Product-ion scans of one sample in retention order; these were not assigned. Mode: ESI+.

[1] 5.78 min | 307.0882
**DOMINANT (33-100%)** 163.075 291.194
**INTERMEDIATE (8-33%)** 105.031 151.111 153.090 165.091 171.101 245.191 263.200 292.196
**MINOR (0-8%)** 99.043 107.048 107.086 109.026 109.102 125.096 135.080 164.080 177.127 193.122 264.203 273.186

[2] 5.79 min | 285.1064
**DOMINANT (33-100%)** 163.075
**INTERMEDIATE (8-33%)** 105.033 106.035 164.078
**MINOR (0-8%)** 99.079 107.054 119.087 127.107 141.095 147.119 153.025 191.170 193.193 201.186 217.189 219.197 229.087 231.208 247.248 251.203 269.149 277.133

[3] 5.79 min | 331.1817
**DOMINANT (33-100%)** 149.059
**INTERMEDIATE (8-33%)** 105.033
**MINOR (0-8%)** 95.082 139.001 150.062 179.141 202.041 219.138 221.082 230.084 231.211 243.120 251.244 257.095 259.200 268.272 289.145 293.218 295.216 296.231 313.119 329.171

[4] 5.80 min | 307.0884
**DOMINANT (33-100%)** 163.075 291.193
**INTERMEDIATE (8-33%)** 105.034 107.084 123.122 139.008 153.089 163.150 165.087 166.091 173.128 177.126 181.124 189.109 220.122 245.189 263.196 273.177 285.910 287.212 289.174 305.153

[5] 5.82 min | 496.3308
**DOMINANT (33-100%)** 496.338
**INTERMEDIATE (8-33%)** 104.107 124.998 184.074
**MINOR (0-8%)** 91.055 98.983 105.109 123.047 133.086 147.083 163.015 177.162 185.075 235.115 261.107 313.281 412.152 427.390 445.322 461.330 478.325 479.321

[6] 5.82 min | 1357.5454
**DOMINANT (33-100%)** 998.470 1058.458 1117.490 1177.500 1178.508 1237.521 1238.530 1239.529 1297.542 1298.545 1299.549 1355.622
**INTERMEDIATE (8-33%)** 225.120 267.111 307.155 495.273 555.309 615.337 629.318 675.345 1179.513 1300.553

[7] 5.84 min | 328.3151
**DOMINANT (33-100%)** 310.309
**INTERMEDIATE (8-33%)** 149.059 280.299 311.313
**MINOR (0-8%)** 104.062 109.098 147.102 163.075 189.128 198.185 211.102 223.175 252.079 275.164 282.304 285.279 286.276 292.298 293.288 295.192 310.686 312.311

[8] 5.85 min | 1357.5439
**DOMINANT (33-100%)** 1237.522 1297.543 1298.546 1357.563
**INTERMEDIATE (8-33%)** 179.086 239.141 275.144 379.225 495.299 735.374 795.399 823.301 997.435 1117.486 1177.518 1178.507 1179.496 1238.528 1239.520 1299.560 1353.627 1355.627

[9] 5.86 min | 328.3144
**DOMINANT (33-100%)** 310.309 311.313
**INTERMEDIATE (8-33%)** 280.298 285.278 292.299
**MINOR (0-8%)** 75.014 96.082 123.119 125.102 149.062 199.110 210.063 239.241 266.251 267.195 281.310 287.775 293.323 295.219 303.291 308.314 326.242

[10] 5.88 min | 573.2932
**DOMINANT (33-100%)** 313.273
**INTERMEDIATE (8-33%)** 314.277 337.105 365.136 537.276 555.294
**MINOR (0-8%)** 98.982 111.082 209.152 227.137 233.080 239.236 261.113 317.060 335.074 366.137 393.237 394.233 537.343 538.288 556.298 571.356

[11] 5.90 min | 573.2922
**DOMINANT (33-100%)** 313.272 365.137
**INTERMEDIATE (8-33%)** 105.029 121.068 125.098 194.977 195.121 227.153 233.076 234.140 245.140 311.113 314.276 340.321 362.124 384.266 402.698 404.183 439.263 537.275 555.290 555.410

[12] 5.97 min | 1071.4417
**DOMINANT (33-100%)** 129.069 133.100 168.091 169.101 183.111 199.124 207.116 232.121 335.202 389.246 449.266 509.302 591.297 651.305 684.175 711.355 771.356 831.375 952.414 1066.509 1067.509 1069.511

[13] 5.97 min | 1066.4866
**DOMINANT (33-100%)** 93.069 105.068 129.069 131.089 162.100 195.121 199.102 219.119 239.153 248.146 251.178 263.178 273.162 329.226 591.296 711.336 831.370 891.389 951.400 989.450 990.454 991.478

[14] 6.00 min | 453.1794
**DOMINANT (33-100%)** 125.100 133.081 137.135 151.147 177.111 209.113 210.115 219.147 221.142 234.159 236.152 253.081 277.213 281.096 288.146 295.697 299.151 387.238 397.385 405.151 445.780 451.300

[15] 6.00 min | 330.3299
**DOMINANT (33-100%)** 149.060
**INTERMEDIATE (8-33%)** 105.032 150.061 312.330
**MINOR (0-8%)** 95.084 96.087 137.130 176.985 183.042 197.182 201.090 243.201 263.123 268.305 277.190 294.113 302.218 310.322 313.302 313.334 315.166 317.167

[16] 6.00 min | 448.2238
**DOMINANT (33-100%)** 149.059 163.074
**INTERMEDIATE (8-33%)** 105.033 150.061 164.076 277.211
**MINOR (0-8%)** 133.087 163.003 172.115 190.116 192.109 196.914 199.155 211.168 239.156 249.140 255.163 291.161 295.062 368.197 375.143 445.276

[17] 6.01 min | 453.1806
**DOMINANT (33-100%)** 105.033 107.085 115.077 141.110 147.079 155.080 159.120 169.118 190.020 203.110 221.049 233.187 247.173 260.167 285.283 295.191 299.270 341.231 389.215 392.206 421.292 433.282

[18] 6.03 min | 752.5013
**DOMINANT (33-100%)** 105.033 107.085 121.105 125.099 145.100 155.100 160.991 185.089 214.125 233.192 267.164 390.330 412.128 444.218 542.781 580.316 584.798 585.250 733.430 735.488 736.488 749.397

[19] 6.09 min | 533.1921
**DOMINANT (33-100%)** 362.127
**INTERMEDIATE (8-33%)** 105.033 163.075 363.130 399.111 503.137
**MINOR (0-8%)** 364.126 381.100 400.113 504.140 521.148

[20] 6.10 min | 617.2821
**DOMINANT (33-100%)** 105.032 107.085 108.051 163.074 177.088 179.101 199.113 205.051 213.039 222.135 223.125 230.115 274.271 365.133 371.152 377.167 379.193 438.354 439.358 445.263 453.238 600.412

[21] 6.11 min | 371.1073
**DOMINANT (33-100%)** 105.033 163.074 371.112
**INTERMEDIATE (8-33%)** 164.078 353.265
**MINOR (0-8%)** 106.036 111.987 144.971 221.007 232.992 253.016 293.032 295.045 297.039 309.095 310.094 311.096 315.057 353.306 356.057 368.144 369.119

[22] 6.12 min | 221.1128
**DOMINANT (33-100%)** 105.033 163.075 197.013
**INTERMEDIATE (8-33%)** 106.035 160.991 173.052 178.997 182.016 209.063 211.116 215.024
**MINOR (0-8%)** 164.077 165.083 165.991 218.074 219.026

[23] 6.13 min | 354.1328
**DOMINANT (33-100%)** 105.033 163.075 293.117
**INTERMEDIATE (8-33%)** 106.036 186.005 207.169 237.057 285.058 294.121 303.066 325.091 332.316 332.970 336.273 339.286 351.170 352.280

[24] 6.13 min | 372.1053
**DOMINANT (33-100%)** 105.033 163.075 370.115
**INTERMEDIATE (8-33%)** 106.036 164.078 310.092
**MINOR (0-8%)** 130.982 153.990 165.004 165.078 196.019 206.965 210.201 231.001 235.004 253.007 293.029 309.092 311.094 355.283 369.111 369.226

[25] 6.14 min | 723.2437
**DOMINANT (33-100%)** 381.108
**INTERMEDIATE (8-33%)** 382.112 383.108
**MINOR (0-8%)** 95.058 116.073 134.060 167.985 184.072 199.026 247.076 280.176 299.263 365.131 380.336 384.111 397.282 405.271 415.236 540.320 549.281 551.263 691.365

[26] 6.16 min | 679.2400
**DOMINANT (33-100%)** 337.104 365.135
**INTERMEDIATE (8-33%)** 338.106 366.139
**MINOR (0-8%)** 319.190 337.202 367.143

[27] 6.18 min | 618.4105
**DOMINANT (33-100%)** 438.355 439.362
**INTERMEDIATE (8-33%)** 126.091 138.092 317.208 321.238 337.103 409.346 440.364 456.365 457.372 467.277 600.407 601.403
**MINOR (0-8%)** 93.056 108.081 150.097 156.094 217.194 418.204 470.799 602.407

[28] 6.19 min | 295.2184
**DOMINANT (33-100%)** 277.215
**INTERMEDIATE (8-33%)** 149.130 151.111 161.131 207.138 231.212 241.193 249.221 259.202 278.217 279.230
**MINOR (0-8%)** 105.067 107.085 109.101 137.098 147.116 152.113 153.087 163.146 189.123 217.194 250.224

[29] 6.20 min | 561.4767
**DOMINANT (33-100%)** 94.075 97.063 105.070 121.100 131.085 173.131 193.090 215.031 229.147 246.221 261.121 263.161 311.247 365.266 391.708 395.248 509.369 510.371 525.359 541.300 543.319 543.477

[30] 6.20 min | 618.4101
**DOMINANT (33-100%)** 438.355 600.408
**INTERMEDIATE (8-33%)** 94.068 138.091 321.239 420.343 439.360 456.363 601.415
**MINOR (0-8%)** 120.079 126.092 129.971 139.094 156.099 161.986 163.071 281.169 316.859 317.208 322.243 402.336 457.370

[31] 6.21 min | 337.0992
**DOMINANT (33-100%)** 337.104
**INTERMEDIATE (8-33%)** 335.125
**MINOR (0-8%)** 99.971 109.102 114.094 122.113 135.080 151.944 162.095 165.091 167.069 183.115 205.085 207.077 221.058 257.251 288.163 295.167 313.165 330.197 331.201 335.256

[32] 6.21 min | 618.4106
**DOMINANT (33-100%)** 438.356 600.412
**INTERMEDIATE (8-33%)** 126.090 138.088 321.240 337.106 439.360 440.367 456.367 457.368 601.415
**MINOR (0-8%)** 95.054 105.075 139.079 305.210 319.146 328.181 408.349 420.349 454.354 599.398 616.395

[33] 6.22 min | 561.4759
**DOMINANT (33-100%)** 561.484
**INTERMEDIATE (8-33%)** 190.171 219.179 228.194 337.099 429.715 480.473 505.355 559.881
**MINOR (0-8%)** 102.047 109.100 114.101 119.081 149.079 157.097 187.075 227.162 256.165 361.162 389.243 523.259 525.312

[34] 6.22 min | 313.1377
**DOMINANT (33-100%)** 149.059
**INTERMEDIATE (8-33%)** 91.054 105.033 106.039 149.021 279.225
**MINOR (0-8%)** 81.115 97.102 125.133 135.117 146.069 150.061 153.131 168.080 181.062 183.136 275.197 287.077 293.241 295.089 297.265 311.256

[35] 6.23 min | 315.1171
**DOMINANT (33-100%)** 149.058
**INTERMEDIATE (8-33%)** 105.033 150.062 263.231
**MINOR (0-8%)** 122.109 125.095 141.102 147.114 149.023 149.131 163.147 164.152 173.120 179.182 180.095 181.111 193.157 237.119 277.159 277.216 296.224 313.224

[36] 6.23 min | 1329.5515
**DOMINANT (33-100%)** 1329.568
**INTERMEDIATE (8-33%)** 183.117 193.105 307.149 402.131 640.395 708.382 785.735 969.455 1029.456 1089.483 1149.502 1209.532 1210.530 1269.556 1270.545 1271.562 1326.638
**MINOR (0-8%)** 93.068 221.133 419.213 499.261

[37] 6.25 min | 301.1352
**DOMINANT (33-100%)** 103.102 123.119 219.211 233.192 245.076 258.250
**INTERMEDIATE (8-33%)** 105.033 107.085 121.098 129.098 131.080 149.069 149.137 161.006 161.135 179.173 201.186 245.228 261.178 265.103 285.243 299.077

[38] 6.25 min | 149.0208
**DOMINANT (33-100%)** 149.022
**INTERMEDIATE (8-33%)** 105.031 121.026
**MINOR (0-8%)** 109.099

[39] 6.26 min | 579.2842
**DOMINANT (33-100%)** 301.141
**INTERMEDIATE (8-33%)** 302.142 337.200 577.329
**MINOR (0-8%)** 133.100 203.184 205.076 209.135 227.149 231.090 235.123 269.077 303.140 319.199 355.215 360.845 365.130 407.166 490.306 545.401 576.321 577.413

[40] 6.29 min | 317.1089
**DOMINANT (33-100%)** 105.032 149.059
**INTERMEDIATE (8-33%)** 150.063 251.074 297.062 301.142
**MINOR (0-8%)** 129.022 159.070 159.120 175.064 181.025 204.056 214.029 216.076 217.053 223.044 253.103 278.256 299.066 302.225 315.077 315.195

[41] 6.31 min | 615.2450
**DOMINANT (33-100%)** 337.103
**INTERMEDIATE (8-33%)** 121.100 337.236 338.106 425.303 577.391 578.397 595.398 596.401 613.408 613.462
**MINOR (0-8%)** 203.139 218.112 220.087 229.157 279.157 301.139 335.259 339.111 435.275 438.355 597.410

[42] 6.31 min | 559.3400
**DOMINANT (33-100%)** 227.127 371.244 397.222 415.232 541.334
**INTERMEDIATE (8-33%)** 107.088 117.070 163.074 173.133 219.175 228.132 261.104 372.245 389.235 395.655 421.319 431.205 439.324 499.345 504.446 539.369 542.344

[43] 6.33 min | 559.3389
**DOMINANT (33-100%)** 227.128 371.242 397.222 415.232 541.336 542.340
**INTERMEDIATE (8-33%)** 99.047 105.073 125.096 135.078 189.111 205.079 205.125 228.128 261.110 372.243 398.223 416.236 417.235 481.330 557.327 557.440

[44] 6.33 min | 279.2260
**DOMINANT (33-100%)** 149.022
**INTERMEDIATE (8-33%)** 109.101 119.092 121.027 121.099 127.112 150.028 161.127 279.230
**MINOR (0-8%)** 125.135 149.130 151.000 151.113 155.145 175.146 195.135 199.141 205.085 207.135 211.027 245.219 277.208

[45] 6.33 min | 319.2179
**DOMINANT (33-100%)** 151.061 151.099 265.245 299.060 317.206
**INTERMEDIATE (8-33%)** 108.044 133.100 135.027 150.061 158.959 181.153 203.190 211.197 235.103 261.143 263.074 276.234 305.253 310.195

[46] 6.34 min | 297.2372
**DOMINANT (33-100%)** 169.121 279.231
**INTERMEDIATE (8-33%)** 95.085 109.100 121.101 123.116 127.112 135.115 151.146 153.126 170.126 179.144 209.151 233.226 243.207 251.235 257.243 261.217 275.257 280.235
**MINOR (0-8%)** 151.112 155.143

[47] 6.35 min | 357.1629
**DOMINANT (33-100%)** 105.033 163.074
**INTERMEDIATE (8-33%)** 177.090
**MINOR (0-8%)** 91.052 119.049 119.085 146.981 164.101 178.091 181.159 203.176 221.122 245.220 263.236 270.200 283.116 291.266 298.136 301.142 338.699 339.170 355.278

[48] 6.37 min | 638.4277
**DOMINANT (33-100%)** 184.073
**INTERMEDIATE (8-33%)** 104.106 109.100 123.079 125.001 127.075 162.103 185.077 203.100 221.088 234.146 277.169 281.159 291.195 296.162 313.203 365.133 367.263 367.316 459.228 553.314 621.438

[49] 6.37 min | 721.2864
**DOMINANT (33-100%)** 365.135 379.149
**INTERMEDIATE (8-33%)** 227.125 363.220 366.138 380.154 719.422
**MINOR (0-8%)** 111.124 149.132 201.113 261.162 301.151 338.171 367.142 381.155 385.689 411.236 435.243 667.414 685.436 705.432 705.477

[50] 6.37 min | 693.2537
**DOMINANT (33-100%)** 379.149
**INTERMEDIATE (8-33%)** 337.105 338.109 380.153 381.100 657.436 690.425 691.434
**MINOR (0-8%)** 95.085 99.085 121.103 151.144 199.119 328.303 339.102 568.902 622.459 639.437 673.406 675.450 678.419 682.464

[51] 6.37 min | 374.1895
**DOMINANT (33-100%)** 163.075 177.091
**INTERMEDIATE (8-33%)** 105.033 119.050 164.078 178.093
**MINOR (0-8%)** 91.057 107.081 117.067 120.050 149.059 152.143 160.107 163.028 173.126 233.991 255.233 263.239 279.016 337.287 351.163 372.398

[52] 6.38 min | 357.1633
**DOMINANT (33-100%)** 105.034 163.074 177.089
**INTERMEDIATE (8-33%)** 92.057 119.049 338.339 339.342 355.277
**MINOR (0-8%)** 97.103 120.052 163.101 178.097 221.108 245.071 296.258 317.178 319.219 320.328 324.263 339.250 343.243 354.288

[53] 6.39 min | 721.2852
**DOMINANT (33-100%)** 365.133 379.150
**INTERMEDIATE (8-33%)** 177.090 366.135 377.192 380.156 550.241 577.300 685.428
**MINOR (0-8%)** 102.069 119.086 145.095 167.094 273.107 363.190 401.217 557.282 632.409 681.826 705.473 719.398 719.482

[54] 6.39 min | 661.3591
**DOMINANT (33-100%)** 365.134
**INTERMEDIATE (8-33%)** 124.998 184.073 366.139
**MINOR (0-8%)** 117.091 121.100 145.099 173.115 190.113 213.088 215.218 240.101 347.258 351.961 379.148 409.287 437.211 453.363 589.413 640.427 644.344 658.507

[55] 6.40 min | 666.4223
**DOMINANT (33-100%)** 184.073
**INTERMEDIATE (8-33%)** 124.999
**MINOR (0-8%)** 98.985 185.076 186.075 366.139

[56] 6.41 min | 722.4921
**DOMINANT (33-100%)** 184.073 365.136 379.150 380.151 722.501
**INTERMEDIATE (8-33%)** 248.212 293.186 366.140 371.217 381.124 705.410 705.473 706.473 719.435
**MINOR (0-8%)** 151.142 227.125 367.145 470.247 546.256 554.362 567.845 720.456

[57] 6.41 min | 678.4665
**DOMINANT (33-100%)** 337.103 365.136
**INTERMEDIATE (8-33%)** 366.141 379.149 380.152 661.446
**MINOR (0-8%)** 168.062 208.137 231.189 247.206 257.244 335.180 338.105 367.140 381.161 381.259 415.209 453.336 500.387 641.431 662.444 676.407

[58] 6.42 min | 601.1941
**DOMINANT (33-100%)** 163.076 261.106 365.135 422.363 593.920
**INTERMEDIATE (8-33%)** 105.030 109.102 138.091 221.138 233.077 283.146 295.690 320.220 352.688 419.278 423.363 441.371 567.409 581.410 584.410 594.428 597.363

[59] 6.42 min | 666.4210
**DOMINANT (33-100%)** 184.073
**INTERMEDIATE (8-33%)** 125.000 663.465 664.462
**MINOR (0-8%)** 135.087 141.109 177.111 185.077 188.109 213.105 246.074 323.108 343.268 365.135 367.145 646.259 646.552 656.427 659.947 662.427 663.398 663.935

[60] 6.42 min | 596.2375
**DOMINANT (33-100%)** 105.033 149.059 163.075 193.085 341.100
**INTERMEDIATE (8-33%)** 150.062 164.080 166.091 194.087 221.115 342.107 343.099 369.132 399.139
**MINOR (0-8%)** 125.095 179.109 189.111 199.127 229.147 579.222 594.359 594.397

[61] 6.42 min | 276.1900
**DOMINANT (33-100%)** 106.062 121.031 131.073 134.057 136.070 144.077 148.038 149.024 149.118 173.115 174.129 177.085 177.117 179.096 181.159 191.187 204.104 219.215 230.190 243.132 257.248 260.167

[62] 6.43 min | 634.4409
**DOMINANT (33-100%)** 323.179 337.101 472.361 491.285 617.424 618.427
**INTERMEDIATE (8-33%)** 97.063 110.062 122.069 133.100 135.075 167.100 179.101 352.703 360.222 364.768 395.216 431.298 455.344 469.967 476.372 504.839

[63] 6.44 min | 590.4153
**DOMINANT (33-100%)** 573.396 590.423
**INTERMEDIATE (8-33%)** 133.085 574.404 588.371
**MINOR (0-8%)** 103.053 105.070 119.083 133.107 175.106 177.111 254.140 265.163 292.234 365.142 366.155 379.280 409.227 418.245 447.255 448.256 532.132

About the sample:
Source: Homo sapiens
Mass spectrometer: maXis
This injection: material: skin swab
Title: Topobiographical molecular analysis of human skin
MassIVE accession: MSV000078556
